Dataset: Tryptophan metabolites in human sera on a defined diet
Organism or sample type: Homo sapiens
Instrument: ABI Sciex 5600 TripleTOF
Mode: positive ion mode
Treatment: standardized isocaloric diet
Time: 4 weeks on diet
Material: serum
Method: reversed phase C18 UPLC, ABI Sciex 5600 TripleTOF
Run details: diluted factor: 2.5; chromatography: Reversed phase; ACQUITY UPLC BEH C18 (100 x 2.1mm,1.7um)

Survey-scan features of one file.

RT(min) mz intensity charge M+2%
5.71 195.970 9.2e1 - -
5.71 181.952 8.9e1 - -
5.71 131.963 8.5e1 - -
5.71 115.097 7.9e1 - -
5.71 131.942 7.1e1 - -
5.75 213.134 3.7e2 - -
5.75 193.107 1.5e2 - -
5.75 235.124 1.0e2 - -
5.75 218.952 9.7e1 - -
5.75 182.982 7.6e1 - -
5.79 199.120 3.3e2 - -
5.79 195.124 1.8e2 - -
5.79 139.125 1.7e2 - -
5.79 234.120 1.7e2 - -
5.79 221.179 1.4e2 - -
5.79 251.154 1.3e2 - -
5.79 128.082 1.3e2 - -
5.79 140.984 1.1e2 - -
5.79 223.932 1.1e2 - -
5.79 210.958 1.1e2 - -
5.79 101.948 1.1e2 - -
5.79 96.669 9.0e1 - -
5.79 148.948 8.6e1 - -
5.79 218.891 7.5e1 - -
5.79 104.967 7.2e1 - -
5.79 241.915 7.0e1 - -
5.83 259.184 2.6e2 - -
5.83 212.905 7.4e1 - -
5.87 223.119 3.1e2 - -
5.87 121.040 2.2e2 - -
5.87 181.104 2.1e2 - -
5.87 261.161 2.0e2 - -
5.87 160.980 1.7e2 - -
5.87 193.938 1.6e2 - -
5.87 143.950 1.1e2 - -
5.87 143.049 1.0e2 - -
5.87 81.943 1.0e2 - -
5.87 131.131 1.0e2 - -
5.87 245.884 9.7e1 - -
5.91 123.092 7.3e2 - -
5.91 333.230 5.9e2 1 -
5.91 85.001 1.0e2 - -
5.94 132.976 2.3e2 - -
5.94 237.198 2.0e2 - -
5.94 216.148 1.9e2 - -
5.94 303.920 1.4e2 - -
5.94 138.991 1.4e2 - -
5.94 196.934 1.4e2 - -
5.94 130.097 1.4e2 - -
5.94 135.057 1.3e2 - -
5.94 215.997 1.2e2 - -
5.94 186.133 1.1e2 - -
5.94 116.985 8.8e1 - -
5.94 188.115 8.5e1 - -
5.94 122.092 8.3e1 - -
5.94 157.114 7.3e1 - -
5.98 120.091 5.5e2 - -
5.98 149.075 2.6e2 - -
5.98 166.104 2.2e2 - -
5.98 121.076 1.9e2 - -
5.98 137.073 1.2e2 - -
5.98 83.091 8.4e1 - -
5.98 158.097 7.7e1 - -
6.02 111.090 1.7e2 - -
6.02 245.107 1.2e2 - -
6.06 313.185 1.7e2 - -
6.06 137.109 1.4e2 - -
6.06 97.072 1.4e2 - -
6.06 234.118 1.3e2 - -
6.06 202.130 1.0e2 - -
6.06 384.350 9.7e1 - -
6.06 392.341 9.6e1 - -
6.10 179.126 6.0e2 - -
6.10 151.090 5.8e2 - -
6.10 123.091 2.9e2 - -
6.10 151.126 2.3e2 - -
6.10 170.109 1.9e2 - -
6.10 133.114 1.9e2 - -
6.10 327.116 1.9e2 - -
6.10 171.098 1.8e2 - -
6.10 158.133 1.6e2 - -
6.10 119.098 1.5e2 - -
6.10 273.164 1.1e2 - -
6.10 179.090 1.1e2 - -
6.10 153.072 1.1e2 - -
6.10 223.931 9.8e1 - -
6.10 258.127 8.8e1 - -
6.10 155.987 8.2e1 - -
6.10 146.947 7.9e1 - -
6.10 155.098 7.7e1 - -
6.14 127.973 8.3e1 - -
6.17 272.067 6.9e2 - -
6.17 125.072 4.7e2 - -
6.17 70.996 1.6e2 - -
6.17 113.046 1.5e2 - -
6.17 95.056 9.1e1 - -
6.21 218.048 3.4e2 - -
6.21 150.107 1.4e2 - -
6.25 139.089 3.7e2 - -
6.25 143.120 1.2e2 - -
6.29 241.171 4.9e2 - -
6.33 377.262 4.7e2 - -
6.33 143.085 2.9e2 - -
6.33 397.210 2.9e2 - -
6.33 234.121 2.1e2 - -
6.33 213.138 1.8e2 - -
6.33 355.277 1.8e2 - -
6.33 221.142 1.1e2 - -
6.33 223.158 9.3e1 - -
6.33 218.130 9.2e1 - -
6.33 188.032 8.7e1 - -
6.37 217.131 5.7e2 - -
6.37 175.053 3.4e2 - -
6.37 137.074 2.9e2 - -
6.37 171.119 2.1e2 - -
6.37 209.103 1.3e2 - -
6.37 227.052 1.1e2 - -
6.37 151.023 9.9e1 - -
6.37 169.105 9.7e1 - -
6.37 253.139 9.5e1 - -
6.37 152.086 8.3e1 - -
6.37 304.218 8.2e1 - -
6.37 223.194 7.7e1 - -
6.40 153.039 9.5e2 - -
6.40 130.078 8.4e2 - -
6.40 300.181 7.3e2 - -
6.40 146.075 2.5e2 - -
6.40 301.188 2.2e2 - -
6.40 239.156 1.8e2 - -
6.40 341.135 1.8e2 - -
6.40 189.093 1.3e2 - -
6.40 221.104 1.1e2 - -
6.40 196.120 1.0e2 - -
6.40 351.349 7.6e1 - -
6.40 176.089 7.5e1 - -
6.44 255.150 6.0e2 - -
6.44 245.167 3.7e2 - -
6.44 151.127 2.0e2 - -
6.44 308.244 1.3e2 - -
6.48 205.005 4.2e2 - -
6.48 123.128 7.0e1 - -
6.52 211.156 2.0e2 - -
6.52 153.143 7.7e1 - -
6.56 87.051 9.0e2 - -
6.56 153.107 6.8e2 - -
6.56 171.016 6.0e2 - -
6.56 237.194 1.5e2 - -
6.56 317.195 1.2e2 - -
6.56 253.211 9.9e1 - -
6.56 134.083 9.5e1 - -
6.63 236.195 4.9e2 1 -
6.63 166.104 4.2e2 - -
6.63 125.108 2.5e2 - -
6.63 149.073 2.5e2 - -
6.63 195.087 1.7e2 - -
6.63 184.906 1.3e2 - -
6.63 193.103 1.1e2 - -
6.63 121.076 1.1e2 - -
6.63 270.311 8.8e1 - -
6.63 143.121 8.7e1 - -
6.63 163.126 8.0e1 - -
6.63 147.058 6.8e1 - -
6.71 165.074 1.5e2 - -
6.71 251.156 8.4e1 - -
6.75 146.074 8.3e2 - -
6.75 175.052 8.2e2 - -
6.75 181.104 5.8e2 - -
6.75 325.263 3.7e2 - -
6.75 109.074 2.0e2 - -
6.75 215.047 1.5e2 - -
6.75 81.076 1.3e2 - -
6.75 135.093 1.3e2 - -
6.75 211.124 1.2e2 - -
6.75 167.089 8.8e1 - -
6.79 223.120 3.7e2 - -
6.79 183.121 3.0e2 - -
6.83 347.248 7.8e2 - -
6.83 197.141 1.7e2 - -
6.83 271.184 1.3e2 - -
6.83 158.018 1.0e2 - -
6.83 195.093 9.5e1 - -
6.83 185.114 8.1e1 - -
6.83 392.338 7.9e1 - -
6.83 200.095 6.9e1 - -
6.86 97.973 7.5e2 - -
6.86 335.167 5.3e2 - -
6.86 155.122 4.8e2 - -
6.86 285.165 4.1e2 - -
6.86 139.125 3.7e2 - -
6.86 149.108 3.2e2 - -
6.86 193.142 2.9e2 - -
6.86 137.109 2.8e2 - -
6.86 119.096 2.5e2 - -
6.86 274.204 2.3e2 - -
6.86 220.086 2.3e2 - -
6.86 171.016 2.3e2 - -
6.86 279.127 2.2e2 - -
6.86 209.104 2.1e2 - -
6.86 217.885 2.0e2 - -
6.86 203.075 2.0e2 - -
